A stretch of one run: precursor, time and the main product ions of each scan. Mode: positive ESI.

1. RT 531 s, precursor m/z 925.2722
922.011 | 1000 / 923.012 | 194 / 371.102 | 193 / 355.071 | 130 / 299.061 | 105 / 372.104 | 87 / 789.987 | 82 / 285.011 | 80 / 445.119 | 77 / 677.977 | 71

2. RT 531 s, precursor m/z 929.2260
929.226 | 1000 / 371.100 | 245 / 355.071 | 142 / 372.105 | 116 / 299.063 | 112 / 373.099 | 107 / 445.120 | 107 / 225.044 | 104 / 446.122 | 99 / 356.069 | 95

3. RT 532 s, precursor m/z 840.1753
840.173 | 1000 / 299.059 | 219 / 285.006 | 213 / 223.066 | 200 / 355.067 | 191 / 225.050 | 184 / 371.100 | 174 / 373.103 | 132 / 358.071 | 111 / 356.070 | 108

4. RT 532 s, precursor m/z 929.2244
929.225 | 1000 / 371.101 | 187 / 355.067 | 161 / 372.103 | 135 / 299.064 | 121 / 356.070 | 103 / 225.043 | 93 / 373.100 | 89 / 300.062 | 83 / 285.008 | 81

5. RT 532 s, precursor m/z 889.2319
429.088 | 1000 / 299.060 | 787 / 355.070 | 717 / 239.095 | 669 / 225.042 | 596 / 359.028 | 534 / 285.011 | 398 / 430.089 | 368 / 149.046 | 366 / 221.084 | 290

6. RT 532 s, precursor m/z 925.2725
922.010 | 1000 / 923.010 | 197 / 371.102 | 166 / 299.063 | 133 / 789.991 | 127 / 355.069 | 116 / 225.041 | 116 / 677.979 | 97 / 247.932 | 95 / 285.009 | 88

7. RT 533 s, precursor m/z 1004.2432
1004.243 | 1000 / 371.105 | 188 / 299.065 | 163 / 373.096 | 128 / 357.069 | 123 / 360.026 | 104 / 101.071 | 95 / 223.066 | 95 / 225.045 | 94 / 355.076 | 89

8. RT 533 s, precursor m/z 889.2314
355.068 | 1000 / 429.089 | 797 / 299.061 | 792 / 359.028 | 543 / 239.094 | 525 / 149.044 | 457 / 225.042 | 416 / 356.067 | 365 / 285.009 | 340 / 357.069 | 277

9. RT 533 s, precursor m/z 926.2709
922.009 | 1000 / 923.011 | 413 / 789.987 | 156 / 247.933 | 130 / 677.977 | 89 / 229.921 | 85 / 245.937 | 83 / 321.928 | 67 / 924.009 | 64 / 371.103 | 60

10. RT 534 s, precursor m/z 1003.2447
1003.240 | 1000 / 371.102 | 351 / 299.062 | 257 / 355.071 | 210 / 356.071 | 172 / 372.100 | 141 / 285.012 | 127 / 445.119 | 113 / 225.044 | 112 / 373.098 | 110

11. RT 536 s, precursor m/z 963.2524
299.062 | 1000 / 239.095 | 711 / 355.070 | 647 / 225.043 | 563 / 429.088 | 549 / 359.029 | 499 / 149.045 | 407 / 503.106 | 331 / 167.056 | 310 / 221.085 | 292

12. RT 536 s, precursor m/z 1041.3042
355.069 | 1000 / 371.099 | 887 / 299.063 | 868 / 285.012 | 576 / 359.029 | 445 / 429.089 | 438 / 503.105 | 416 / 225.041 | 401 / 445.124 | 390 / 149.045 | 366

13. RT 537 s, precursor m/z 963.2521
299.062 | 1000 / 239.095 | 700 / 429.090 | 672 / 355.070 | 636 / 225.043 | 455 / 359.028 | 390 / 503.108 | 388 / 149.045 | 378 / 281.052 | 292 / 430.092 | 256

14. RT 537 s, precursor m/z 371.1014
285.010 | 1000 / 355.072 | 950 / 268.980 | 350 / 356.073 | 325 / 91.058 | 303 / 299.065 | 303 / 283.031 | 270 / 267.002 | 219 / 286.010 | 158 / 250.968 | 147

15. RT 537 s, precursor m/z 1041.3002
371.102 | 1000 / 299.061 | 778 / 355.069 | 681 / 445.122 | 474 / 429.090 | 377 / 285.009 | 375 / 225.043 | 360 / 359.030 | 313 / 372.102 | 294 / 239.093 | 290

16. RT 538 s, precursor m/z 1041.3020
355.069 | 1000 / 371.102 | 977 / 299.062 | 862 / 359.029 | 710 / 429.089 | 701 / 445.120 | 672 / 285.008 | 620 / 372.102 | 517 / 503.110 | 477 / 225.043 | 385

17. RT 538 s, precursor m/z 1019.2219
299.060 | 1000 / 1019.217 | 811 / 359.030 | 728 / 167.057 | 688 / 239.094 | 667 / 149.044 | 656 / 225.042 | 491 / 503.107 | 453 / 429.084 | 451 / 430.086 | 373

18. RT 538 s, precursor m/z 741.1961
299.062 | 1000 / 359.027 | 691 / 415.038 | 566 / 239.095 | 525 / 429.090 | 508 / 355.072 | 481 / 225.042 | 407 / 149.042 | 325 / 430.081 | 309 / 301.057 | 305

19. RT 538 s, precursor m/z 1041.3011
371.102 | 1000 / 355.070 | 807 / 429.088 | 516 / 503.108 | 500 / 299.063 | 468 / 445.122 | 409 / 372.102 | 401 / 359.030 | 335 / 239.097 | 254 / 356.070 | 242

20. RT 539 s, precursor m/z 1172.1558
1003.243 | 1000 / 1004.245 | 917 / 1005.241 | 840 / 1006.244 | 538 / 1007.243 | 292 / 1008.247 | 77 / 1009.241 | 52 / 1007.352 | 30 / 1038.167 | 30 / 355.072 | 29

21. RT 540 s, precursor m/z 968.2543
299.061 | 1000 / 239.094 | 862 / 225.043 | 734 / 355.070 | 580 / 300.061 | 530 / 429.090 | 517 / 430.090 | 413 / 149.046 | 405 / 359.029 | 389 / 240.095 | 386

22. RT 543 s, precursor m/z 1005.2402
1005.245 | 1000 / 1003.250 | 876 / 1001.329 | 201 / 371.101 | 141 / 356.059 | 131 / 359.028 | 131 / 357.070 | 112 / 446.113 | 109 / 281.041 | 92 / 268.118 | 90

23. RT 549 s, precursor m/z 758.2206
299.062 | 1000 / 503.107 | 690 / 239.095 | 487 / 429.086 | 458 / 359.030 | 324 / 504.105 | 306 / 281.051 | 295 / 149.045 | 290 / 300.058 | 286 / 758.222 | 272

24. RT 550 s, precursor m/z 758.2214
299.062 | 1000 / 503.108 | 612 / 429.089 | 467 / 239.096 | 354 / 355.070 | 325 / 300.062 | 289 / 758.218 | 255 / 504.109 | 246 / 225.043 | 229 / 359.030 | 223

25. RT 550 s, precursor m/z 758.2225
299.062 | 1000 / 503.108 | 697 / 429.087 | 471 / 239.096 | 396 / 355.070 | 302 / 504.108 | 294 / 758.223 | 294 / 149.044 | 277 / 225.043 | 243 / 300.062 | 237

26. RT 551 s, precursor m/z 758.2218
299.061 | 1000 / 503.106 | 771 / 429.089 | 520 / 504.107 | 387 / 239.096 | 358 / 355.070 | 328 / 758.226 | 294 / 359.028 | 277 / 225.043 | 216 / 281.052 | 212

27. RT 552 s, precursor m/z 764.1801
764.179 | 1000 / 301.060 | 969 / 299.061 | 820 / 300.063 | 690 / 505.103 | 659 / 431.093 | 571 / 506.106 | 564 / 149.045 | 535 / 239.093 | 413 / 357.067 | 405

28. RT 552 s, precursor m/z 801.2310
299.062 | 1000 / 225.044 | 848 / 149.045 | 651 / 239.097 | 583 / 503.111 | 561 / 167.053 | 538 / 359.030 | 476 / 344.976 | 417 / 326.964 | 368 / 281.048 | 359

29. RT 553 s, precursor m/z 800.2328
299.062 | 1000 / 503.106 | 719 / 429.091 | 351 / 355.070 | 297 / 300.062 | 268 / 504.110 | 262 / 239.096 | 229 / 301.060 | 211 / 430.086 | 182 / 225.044 | 173

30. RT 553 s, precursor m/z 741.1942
299.061 | 1000 / 239.095 | 402 / 359.030 | 401 / 167.054 | 363 / 149.046 | 327 / 225.045 | 323 / 300.064 | 288 / 429.089 | 264 / 503.109 | 212 / 355.074 | 165

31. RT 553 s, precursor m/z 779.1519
779.151 | 1000 / 776.221 | 95 / 309.136 | 82 / 511.190 | 79 / 777.240 | 79 / 149.050 | 73 / 335.812 | 73 / 350.192 | 71 / 777.536 | 71 / 419.000 | 68

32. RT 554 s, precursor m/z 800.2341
299.062 | 1000 / 503.108 | 605 / 429.090 | 402 / 504.111 | 296 / 359.030 | 265 / 239.095 | 259 / 300.063 | 250 / 281.052 | 227 / 355.072 | 201 / 225.042 | 184

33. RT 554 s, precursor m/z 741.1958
299.062 | 1000 / 239.094 | 332 / 225.043 | 332 / 167.056 | 308 / 149.045 | 272 / 359.029 | 265 / 415.034 | 259 / 355.069 | 242 / 300.065 | 228 / 503.108 | 228

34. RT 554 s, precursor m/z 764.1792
764.178 | 1000 / 299.061 | 690 / 301.061 | 636 / 149.045 | 505 / 505.107 | 467 / 300.064 | 452 / 506.108 | 402 / 431.087 | 350 / 761.224 | 296 / 167.054 | 294

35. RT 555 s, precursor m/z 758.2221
299.062 | 1000 / 503.107 | 642 / 429.089 | 433 / 239.095 | 354 / 359.029 | 339 / 225.042 | 336 / 504.110 | 316 / 355.070 | 281 / 758.224 | 280 / 281.050 | 271

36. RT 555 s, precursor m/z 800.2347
299.062 | 1000 / 503.108 | 364 / 429.090 | 349 / 359.028 | 312 / 239.095 | 285 / 149.045 | 247 / 167.056 | 239 / 355.069 | 231 / 300.063 | 215 / 225.042 | 211

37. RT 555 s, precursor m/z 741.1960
299.062 | 1000 / 149.043 | 350 / 225.043 | 333 / 300.063 | 308 / 359.028 | 263 / 429.088 | 257 / 239.096 | 255 / 167.055 | 251 / 503.110 | 223 / 281.052 | 210

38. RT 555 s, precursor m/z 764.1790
764.178 | 1000 / 301.061 | 424 / 299.064 | 407 / 505.106 | 339 / 300.062 | 303 / 431.086 | 268 / 506.106 | 243 / 225.042 | 232 / 149.045 | 211 / 761.222 | 198

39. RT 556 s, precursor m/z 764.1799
764.179 | 1000 / 299.062 | 505 / 301.060 | 407 / 505.105 | 399 / 431.086 | 329 / 149.045 | 325 / 506.109 | 317 / 239.096 | 305 / 761.220 | 269 / 300.063 | 264

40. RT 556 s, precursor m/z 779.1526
779.150 | 1000 / 777.245 | 56 / 776.335 | 50 / 225.047 | 45 / 299.059 | 44 / 693.994 | 38 / 553.013 | 33 / 212.999 | 30 / 149.044 | 29 / 758.495 | 29

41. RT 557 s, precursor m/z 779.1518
779.151 | 1000 / 693.996 | 137 / 333.038 | 89 / 149.045 | 83 / 776.248 | 75 / 109.100 | 71 / 241.950 | 68 / 736.033 | 66 / 464.177 | 60 / 562.003 | 58

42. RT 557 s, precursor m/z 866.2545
126.066 | 1000 / 125.070 | 448 / 122.096 | 392 / 105.069 | 136 / 127.071 | 90 / 124.087 | 77 / 122.070 | 52 / 123.095 | 44 / 128.046 | 33 / 299.063 | 33

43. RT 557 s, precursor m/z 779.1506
779.150 | 1000 / 109.100 | 53 / 693.997 | 40 / 407.903 | 34 / 777.240 | 33 / 299.059 | 32 / 196.077 | 30 / 260.178 | 30 / 241.945 | 28 / 341.021 | 28

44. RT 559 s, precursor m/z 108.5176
79.001 | 1000

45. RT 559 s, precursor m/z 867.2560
126.066 | 1000 / 125.071 | 499 / 122.097 | 238 / 105.069 | 143 / 124.087 | 112 / 127.067 | 75 / 123.101 | 65 / 503.097 | 29 / 106.073 | 27 / 128.070 | 26

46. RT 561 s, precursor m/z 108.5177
99.519 | 1000

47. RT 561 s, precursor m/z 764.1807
764.178 | 1000 / 299.061 | 711 / 300.065 | 460 / 301.059 | 406 / 505.105 | 393 / 167.056 | 358 / 506.109 | 343 / 431.089 | 306 / 225.043 | 302 / 361.027 | 261

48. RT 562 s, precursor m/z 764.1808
764.178 | 1000 / 299.061 | 664 / 506.109 | 587 / 301.060 | 575 / 505.109 | 428 / 431.085 | 401 / 300.067 | 318 / 429.085 | 314 / 225.043 | 300 / 359.026 | 274

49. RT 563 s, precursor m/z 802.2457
371.101 | 1000 / 299.062 | 566 / 355.067 | 431 / 223.064 | 383 / 372.103 | 361 / 225.043 | 346 / 281.054 | 258 / 429.091 | 254 / 356.069 | 249 / 373.099 | 229

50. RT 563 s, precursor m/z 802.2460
371.101 | 1000 / 299.062 | 513 / 225.043 | 415 / 355.069 | 403 / 223.063 | 333 / 372.100 | 306 / 429.088 | 242 / 297.082 | 208 / 373.096 | 190 / 281.052 | 178

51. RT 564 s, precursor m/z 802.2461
371.101 | 1000 / 355.072 | 520 / 225.044 | 462 / 299.061 | 460 / 223.065 | 400 / 372.101 | 376 / 429.087 | 219 / 281.053 | 210 / 297.080 | 182 / 285.011 | 178

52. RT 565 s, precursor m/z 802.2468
371.103 | 1000 / 299.060 | 532 / 372.106 | 385 / 223.064 | 378 / 225.042 | 347 / 297.083 | 286 / 355.074 | 283 / 285.009 | 241 / 373.102 | 221 / 281.050 | 204

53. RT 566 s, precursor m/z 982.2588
371.102 | 1000 / 355.070 | 648 / 299.062 | 594 / 445.118 | 528 / 225.043 | 376 / 372.102 | 280 / 285.009 | 279 / 429.090 | 260 / 300.062 | 213 / 297.083 | 188

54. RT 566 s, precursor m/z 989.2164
987.211 | 1000 / 989.215 | 685 / 299.061 | 392 / 372.100 | 298 / 371.100 | 240 / 285.008 | 218 / 373.099 | 216 / 225.049 | 187 / 301.057 | 173 / 356.071 | 164

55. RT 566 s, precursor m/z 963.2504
299.063 | 1000 / 355.072 | 645 / 225.045 | 633 / 429.085 | 597 / 149.046 | 581 / 239.093 | 484 / 503.103 | 391 / 359.023 | 355 / 430.091 | 331 / 267.000 | 302

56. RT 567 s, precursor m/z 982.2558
371.101 | 1000 / 299.061 | 568 / 355.069 | 518 / 445.120 | 463 / 225.043 | 355 / 372.100 | 322 / 429.090 | 276 / 223.064 | 259 / 285.010 | 252 / 359.028 | 198

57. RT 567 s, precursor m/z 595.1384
299.061 | 1000 / 225.044 | 600 / 297.083 | 484 / 355.073 | 401 / 223.063 | 354 / 300.065 | 286 / 281.050 | 220 / 283.029 | 197 / 285.012 | 150 / 207.032 | 143

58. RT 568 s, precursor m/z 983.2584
371.101 | 1000 / 299.063 | 460 / 445.120 | 451 / 355.070 | 408 / 372.103 | 323 / 225.043 | 246 / 223.064 | 212 / 429.089 | 211 / 373.099 | 196 / 285.009 | 194

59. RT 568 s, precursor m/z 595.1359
299.063 | 1000 / 225.045 | 704 / 355.072 | 447 / 297.082 | 396 / 223.065 | 375 / 281.053 | 314 / 357.072 | 262 / 283.029 | 243 / 207.030 | 219 / 266.994 | 194

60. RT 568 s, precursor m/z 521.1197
299.061 | 1000 / 223.063 | 523 / 225.044 | 508 / 300.063 | 193 / 281.051 | 183 / 224.066 | 161 / 301.060 | 152 / 207.033 | 139 / 283.036 | 112 / 285.010 | 109

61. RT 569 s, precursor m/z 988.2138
988.214 | 1000 / 371.101 | 543 / 373.100 | 411 / 372.101 | 388 / 355.071 | 347 / 299.063 | 318 / 225.043 | 309 / 447.118 | 308 / 357.068 | 219 / 356.071 | 210

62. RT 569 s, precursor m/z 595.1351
299.063 | 1000 / 355.070 | 882 / 225.043 | 611 / 300.060 | 437 / 356.069 | 287 / 281.051 | 279 / 267.002 | 263 / 297.084 | 244 / 223.063 | 217 / 285.015 | 214

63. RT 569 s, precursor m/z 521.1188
225.042 | 1000 / 299.061 | 707 / 223.063 | 636 / 300.062 | 307 / 207.034 | 288 / 226.041 | 244 / 149.045 | 221 / 281.051 | 216 / 283.029 | 199 / 301.062 | 183

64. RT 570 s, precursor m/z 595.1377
299.062 | 1000 / 355.072 | 669 / 225.044 | 539 / 223.064 | 391 / 297.082 | 333 / 300.062 | 274 / 266.998 | 261 / 281.052 | 252 / 226.043 | 219 / 356.071 | 199

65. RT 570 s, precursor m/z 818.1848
818.188 | 1000 / 239.094 | 820 / 355.071 | 758 / 149.044 | 751 / 167.060 | 700 / 285.009 | 597 / 356.069 | 535 / 563.072 | 527 / 300.061 | 432 / 489.058 | 421

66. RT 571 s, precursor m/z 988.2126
988.215 | 1000 / 371.102 | 739 / 373.099 | 524 / 372.102 | 462 / 225.042 | 424 / 355.069 | 366 / 299.063 | 328 / 447.118 | 307 / 357.067 | 283 / 446.122 | 255

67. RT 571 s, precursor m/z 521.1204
225.043 | 1000 / 299.062 | 774 / 223.064 | 608 / 207.033 | 260 / 149.045 | 215 / 209.010 | 208 / 281.048 | 171 / 224.060 | 158 / 301.063 | 134 / 167.057 | 131

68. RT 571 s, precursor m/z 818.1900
818.185 | 1000 / 355.071 | 814 / 359.028 | 529 / 239.096 | 482 / 564.076 | 482 / 563.079 | 461 / 149.047 | 407 / 400.985 | 375 / 299.068 | 307 / 268.995 | 286

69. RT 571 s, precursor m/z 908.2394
371.101 | 1000 / 355.071 | 578 / 299.061 | 542 / 445.118 | 499 / 372.103 | 382 / 285.011 | 325 / 225.044 | 306 / 223.064 | 226 / 297.083 | 216 / 446.121 | 204

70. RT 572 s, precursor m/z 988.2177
988.214 | 1000 / 373.099 | 815 / 355.067 | 758 / 371.102 | 499 / 356.071 | 488 / 372.101 | 483 / 225.044 | 437 / 285.010 | 432 / 301.060 | 376 / 299.059 | 341

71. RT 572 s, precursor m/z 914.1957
914.191 | 1000 / 373.101 | 828 / 299.062 | 757 / 371.098 | 676 / 285.009 | 636 / 356.068 | 601 / 372.102 | 552 / 355.073 | 524 / 225.042 | 483 / 301.058 | 476

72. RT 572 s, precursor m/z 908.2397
371.101 | 1000 / 225.044 | 597 / 299.062 | 469 / 285.010 | 458 / 445.119 | 445 / 355.071 | 426 / 372.104 | 298 / 359.029 | 286 / 429.087 | 266 / 223.065 | 248

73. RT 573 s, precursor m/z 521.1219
223.063 | 1000 / 225.044 | 869 / 299.062 | 840 / 300.063 | 289 / 207.035 | 247 / 281.050 | 208 / 191.000 | 205 / 209.013 | 202 / 224.059 | 201 / 227.022 | 190

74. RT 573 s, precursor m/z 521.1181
225.043 | 1000 / 223.065 | 953 / 299.062 | 890 / 300.062 | 214 / 149.043 | 185 / 207.032 | 181 / 209.014 | 156 / 226.046 | 156 / 224.061 | 139 / 227.021 | 136

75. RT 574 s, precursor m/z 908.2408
371.103 | 1000 / 355.070 | 551 / 299.064 | 498 / 225.042 | 485 / 285.010 | 293 / 445.127 | 248 / 359.028 | 212 / 224.066 | 203 / 300.064 | 203 / 223.067 | 184

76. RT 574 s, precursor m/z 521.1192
299.061 | 1000 / 225.044 | 926 / 223.064 | 872 / 207.032 | 323 / 167.056 | 201 / 224.066 | 198 / 300.062 | 187 / 281.051 | 180 / 227.025 | 166 / 226.045 | 165

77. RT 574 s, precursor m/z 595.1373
299.062 | 1000 / 355.070 | 527 / 225.044 | 500 / 223.063 | 411 / 300.064 | 364 / 281.049 | 298 / 297.085 | 282 / 285.012 | 227 / 207.032 | 187 / 266.998 | 170

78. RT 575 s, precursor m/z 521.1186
223.064 | 1000 / 299.063 | 864 / 225.043 | 700 / 300.063 | 220 / 355.069 | 193 / 224.065 | 178 / 301.059 | 159 / 281.052 | 150 / 226.045 | 134 / 415.039 | 124

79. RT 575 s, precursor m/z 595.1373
299.062 | 1000 / 225.044 | 637 / 355.069 | 623 / 223.064 | 422 / 297.083 | 319 / 281.051 | 318 / 207.033 | 178 / 300.061 | 177 / 283.030 | 170 / 301.060 | 164

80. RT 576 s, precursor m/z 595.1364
299.061 | 1000 / 225.043 | 587 / 355.070 | 521 / 223.063 | 333 / 300.060 | 262 / 297.085 | 262 / 285.012 | 217 / 281.051 | 213 / 266.999 | 200 / 356.067 | 187

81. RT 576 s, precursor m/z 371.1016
355.069 | 1000 / 285.011 | 966 / 91.056 | 692 / 356.072 | 436 / 299.064 | 301 / 287.006 | 286 / 167.057 | 271 / 266.996 | 241 / 268.979 | 229 / 303.022 | 214

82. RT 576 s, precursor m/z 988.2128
371.102 | 1000 / 225.044 | 997 / 355.070 | 884 / 299.063 | 845 / 373.099 | 841 / 372.103 | 620 / 988.217 | 583 / 285.010 | 534 / 356.069 | 504 / 359.029 | 486

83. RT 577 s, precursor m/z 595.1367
299.062 | 1000 / 355.069 | 598 / 297.082 | 308 / 356.071 | 286 / 223.064 | 278 / 225.045 | 260 / 300.061 | 241 / 281.050 | 191 / 283.031 | 138 / 301.060 | 127

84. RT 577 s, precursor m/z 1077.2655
1077.266 | 1000 / 371.102 | 901 / 299.063 | 795 / 355.069 | 626 / 285.010 | 546 / 225.043 | 525 / 372.103 | 473 / 445.119 | 405 / 359.029 | 394 / 356.069 | 387

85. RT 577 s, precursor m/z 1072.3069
371.102 | 1000 / 355.071 | 917 / 299.062 | 641 / 445.120 | 536 / 285.011 | 403 / 359.029 | 387 / 225.044 | 321 / 372.102 | 315 / 356.071 | 267 / 429.087 | 247

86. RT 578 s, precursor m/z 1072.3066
355.070 | 1000 / 371.101 | 908 / 299.062 | 758 / 445.121 | 545 / 285.011 | 507 / 359.028 | 459 / 372.101 | 372 / 225.043 | 359 / 356.070 | 334 / 281.051 | 281

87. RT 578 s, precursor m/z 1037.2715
355.070 | 1000 / 299.061 | 967 / 239.095 | 837 / 149.044 | 491 / 225.044 | 490 / 429.088 | 426 / 285.008 | 410 / 359.028 | 407 / 167.055 | 336 / 221.085 | 328

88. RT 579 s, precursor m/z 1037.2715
299.062 | 1000 / 355.070 | 873 / 239.095 | 735 / 225.043 | 479 / 285.009 | 374 / 149.044 | 372 / 167.055 | 332 / 359.029 | 307 / 221.084 | 296 / 429.089 | 277

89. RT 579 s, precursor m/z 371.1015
285.007 | 1000 / 355.068 | 877 / 225.047 | 413 / 267.000 | 305 / 356.073 | 305 / 299.065 | 290 / 268.982 | 257 / 269.979 | 249 / 91.057 | 245 / 300.061 | 204

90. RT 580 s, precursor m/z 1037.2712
299.061 | 1000 / 355.070 | 961 / 239.095 | 943 / 149.045 | 500 / 225.043 | 488 / 359.029 | 407 / 429.087 | 396 / 221.085 | 382 / 300.060 | 378 / 356.072 | 348

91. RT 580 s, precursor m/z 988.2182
988.215 | 1000 / 371.102 | 728 / 355.070 | 527 / 373.099 | 527 / 299.063 | 495 / 356.070 | 441 / 225.043 | 402 / 285.010 | 358 / 372.100 | 349 / 357.070 | 322

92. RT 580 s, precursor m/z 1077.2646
1077.266 | 1000 / 355.068 | 750 / 371.101 | 628 / 372.101 | 363 / 373.097 | 304 / 356.070 | 300 / 446.121 | 277 / 299.062 | 258 / 285.012 | 249 / 429.090 | 207

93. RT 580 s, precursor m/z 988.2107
988.213 | 1000 / 371.100 | 663 / 225.045 | 479 / 355.068 | 479 / 373.100 | 475 / 299.061 | 448 / 285.009 | 446 / 372.102 | 397 / 357.069 | 362 / 447.124 | 294

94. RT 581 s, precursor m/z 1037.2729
355.067 | 1000 / 299.062 | 773 / 239.096 | 599 / 503.104 | 388 / 225.043 | 306 / 149.047 | 277 / 295.104 | 256 / 313.113 | 221 / 429.078 | 221 / 281.052 | 213

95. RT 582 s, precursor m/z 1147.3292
355.070 | 1000 / 371.100 | 843 / 445.121 | 576 / 299.062 | 404 / 359.026 | 358 / 356.069 | 354 / 285.009 | 328 / 429.087 | 309 / 372.102 | 276 / 225.042 | 247

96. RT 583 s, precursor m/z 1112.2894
355.070 | 1000 / 429.090 | 891 / 239.095 | 788 / 299.062 | 544 / 356.072 | 360 / 430.090 | 360 / 225.044 | 321 / 221.085 | 307 / 359.029 | 275 / 149.045 | 250

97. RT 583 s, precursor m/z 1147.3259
355.071 | 1000 / 371.102 | 889 / 299.062 | 668 / 359.029 | 558 / 285.009 | 512 / 225.043 | 440 / 356.071 | 362 / 445.120 | 319 / 281.052 | 316 / 266.999 | 295

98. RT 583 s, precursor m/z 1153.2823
1151.285 | 1000 / 1153.282 | 968 / 371.101 | 371 / 355.070 | 295 / 223.064 | 222 / 356.070 | 222 / 372.102 | 214 / 299.060 | 211 / 285.010 | 190 / 357.069 | 175

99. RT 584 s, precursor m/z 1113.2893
355.071 | 1000 / 239.095 | 999 / 429.089 | 839 / 299.062 | 709 / 225.043 | 454 / 149.046 | 380 / 359.027 | 361 / 430.089 | 357 / 221.085 | 309 / 356.070 | 307

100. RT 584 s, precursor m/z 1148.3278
355.070 | 1000 / 371.101 | 747 / 299.063 | 521 / 359.028 | 500 / 285.011 | 495 / 225.044 | 329 / 372.103 | 328 / 445.120 | 324 / 429.090 | 290 / 281.052 | 267

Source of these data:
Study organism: Homo sapiens
MS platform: maXis
Preparation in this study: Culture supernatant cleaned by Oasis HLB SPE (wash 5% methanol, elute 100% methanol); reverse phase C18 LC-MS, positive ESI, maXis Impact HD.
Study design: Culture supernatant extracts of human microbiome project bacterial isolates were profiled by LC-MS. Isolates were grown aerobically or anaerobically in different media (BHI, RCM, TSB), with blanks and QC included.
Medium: tryptic soy broth
Method: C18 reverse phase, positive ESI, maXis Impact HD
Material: culture supernatant
Extract: SPE, 100% methanol elution
Strain: Enterococcus faecium ERV165
Setting: anaerobic
Project: HMP cultures full set
